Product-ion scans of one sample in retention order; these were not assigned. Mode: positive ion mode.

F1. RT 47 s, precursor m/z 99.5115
x=87.004 y=100
x=96.011 y=79
x=97.013 y=88

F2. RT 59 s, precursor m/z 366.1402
x=105.035 y=24
x=137.062 y=29
x=149.059 y=19
x=153.048 y=37
x=157.079 y=41
x=165.016 y=23
x=167.069 y=74
x=183.092 y=27
x=185.080 y=62
x=186.079 y=52
x=191.066 y=20
x=199.093 y=27
x=200.073 y=30
x=203.047 y=26
x=209.072 y=21
x=225.079 y=35
x=232.785 y=24
x=233.080 y=100
x=234.088 y=32
x=235.135 y=23
x=244.082 y=31
x=283.120 y=27
x=303.118 y=34
x=305.180 y=19
x=319.156 y=22
x=345.095 y=23
x=364.143 y=20
x=366.140 y=80

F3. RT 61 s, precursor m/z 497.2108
x=133.045 y=9
x=143.108 y=10
x=180.092 y=8
x=185.080 y=21
x=186.101 y=9
x=209.076 y=14
x=227.091 y=8
x=237.035 y=8
x=251.120 y=9
x=261.107 y=9
x=261.176 y=8
x=268.161 y=12
x=273.132 y=11
x=281.099 y=17
x=307.152 y=8
x=322.087 y=12
x=329.730 y=8
x=337.011 y=10
x=337.105 y=100
x=338.107 y=43
x=339.111 y=11
x=340.116 y=10
x=347.158 y=9
x=348.845 y=8
x=365.136 y=15
x=369.116 y=8
x=385.082 y=8
x=495.161 y=11

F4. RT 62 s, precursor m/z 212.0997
x=93.033 y=3
x=93.066 y=3
x=105.034 y=29
x=106.036 y=7
x=107.039 y=4
x=118.985 y=4
x=125.059 y=6
x=125.079 y=4
x=135.042 y=3
x=137.062 y=3
x=141.165 y=4
x=148.998 y=3
x=149.061 y=100
x=150.029 y=3
x=150.066 y=15
x=151.035 y=5
x=151.071 y=7
x=153.051 y=3
x=165.050 y=3
x=167.104 y=3
x=170.968 y=4
x=177.091 y=3
x=188.774 y=3
x=193.126 y=4
x=193.976 y=4
x=195.065 y=4
x=195.111 y=4

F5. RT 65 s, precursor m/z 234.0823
x=95.051 y=18
x=95.089 y=28
x=101.062 y=17
x=107.082 y=22
x=109.031 y=24
x=123.046 y=27
x=125.056 y=20
x=128.073 y=22
x=132.104 y=18
x=135.084 y=12
x=139.075 y=18
x=143.105 y=18
x=153.095 y=17
x=165.049 y=10
x=178.054 y=22
x=183.095 y=20
x=187.138 y=24
x=191.127 y=20
x=198.089 y=22
x=199.092 y=23
x=199.134 y=19
x=203.072 y=22
x=212.053 y=31
x=215.019 y=18
x=215.147 y=27
x=219.136 y=22
x=229.807 y=17
x=234.084 y=100

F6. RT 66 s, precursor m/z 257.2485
x=99.080 y=49
x=105.033 y=52
x=111.085 y=50
x=117.089 y=53
x=126.099 y=46
x=130.097 y=55
x=133.086 y=52
x=138.090 y=55
x=152.044 y=51
x=163.077 y=88
x=164.080 y=61
x=167.137 y=51
x=169.122 y=49
x=174.067 y=46
x=181.078 y=46
x=211.900 y=72
x=212.131 y=50
x=214.070 y=58
x=214.139 y=60
x=221.195 y=46
x=223.127 y=55
x=238.779 y=71
x=239.107 y=46
x=239.129 y=87
x=244.033 y=54
x=248.099 y=82
x=252.966 y=68
x=257.251 y=100

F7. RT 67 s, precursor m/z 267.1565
x=79.902 y=50
x=88.107 y=58
x=99.048 y=57
x=112.085 y=66
x=115.078 y=43
x=129.069 y=51
x=132.101 y=100
x=133.100 y=56
x=135.994 y=45
x=139.085 y=54
x=152.958 y=60
x=155.067 y=53
x=156.996 y=56
x=161.062 y=94
x=172.998 y=45
x=181.043 y=68
x=191.012 y=61
x=201.058 y=52
x=206.075 y=65
x=207.098 y=61
x=209.079 y=49
x=209.117 y=48
x=210.113 y=44
x=220.071 y=61
x=230.151 y=48
x=242.046 y=51
x=249.111 y=47
x=249.146 y=61

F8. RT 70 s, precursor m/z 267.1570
x=105.033 y=27
x=113.057 y=29
x=121.100 y=32
x=131.087 y=22
x=132.102 y=31
x=136.114 y=28
x=149.057 y=30
x=155.111 y=32
x=161.092 y=23
x=173.098 y=24
x=179.064 y=17
x=185.086 y=18
x=188.842 y=26
x=190.882 y=28
x=205.018 y=26
x=209.117 y=16
x=210.078 y=18
x=222.172 y=16
x=231.144 y=16
x=233.106 y=29
x=234.127 y=23
x=239.145 y=28
x=249.147 y=42
x=251.164 y=21
x=251.911 y=18
x=252.082 y=30
x=259.054 y=15
x=267.160 y=100

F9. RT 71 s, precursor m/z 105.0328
x=86.967 y=35
x=105.034 y=100

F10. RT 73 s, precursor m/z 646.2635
x=99.897 y=17
x=106.038 y=20
x=132.099 y=14
x=149.059 y=100
x=150.059 y=17
x=150.075 y=23
x=151.061 y=13
x=182.093 y=13
x=211.096 y=20
x=232.163 y=15
x=233.045 y=19
x=243.179 y=17
x=283.143 y=18
x=299.051 y=17
x=315.122 y=85
x=316.136 y=17
x=331.201 y=27
x=332.157 y=26
x=333.161 y=16
x=335.225 y=13
x=337.106 y=49
x=365.152 y=17
x=393.147 y=15
x=445.243 y=17
x=469.345 y=13
x=473.117 y=15
x=484.219 y=18
x=503.184 y=17

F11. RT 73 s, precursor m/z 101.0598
x=88.023 y=45
x=101.058 y=100

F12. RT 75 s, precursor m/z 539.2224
x=175.112 y=8
x=185.086 y=9
x=189.824 y=11
x=194.048 y=9
x=208.080 y=10
x=223.091 y=11
x=224.123 y=10
x=225.110 y=49
x=225.139 y=8
x=226.115 y=15
x=267.158 y=16
x=268.129 y=9
x=270.111 y=8
x=297.129 y=7
x=326.167 y=9
x=337.106 y=100
x=338.111 y=10
x=340.183 y=8
x=341.158 y=9
x=365.142 y=16
x=366.141 y=8
x=367.142 y=8
x=381.043 y=8
x=431.912 y=8
x=432.147 y=10
x=439.134 y=8
x=445.942 y=8
x=465.066 y=8

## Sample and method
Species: Homo sapiens
MS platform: maXis
Preparation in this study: Swabs of body sites and surfboard extracted; C18 reversed-phase LC-MS in positive mode on a maXis QTOF.
Method: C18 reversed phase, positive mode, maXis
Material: skin swab: Naval
Study: Surferbiome Ireland
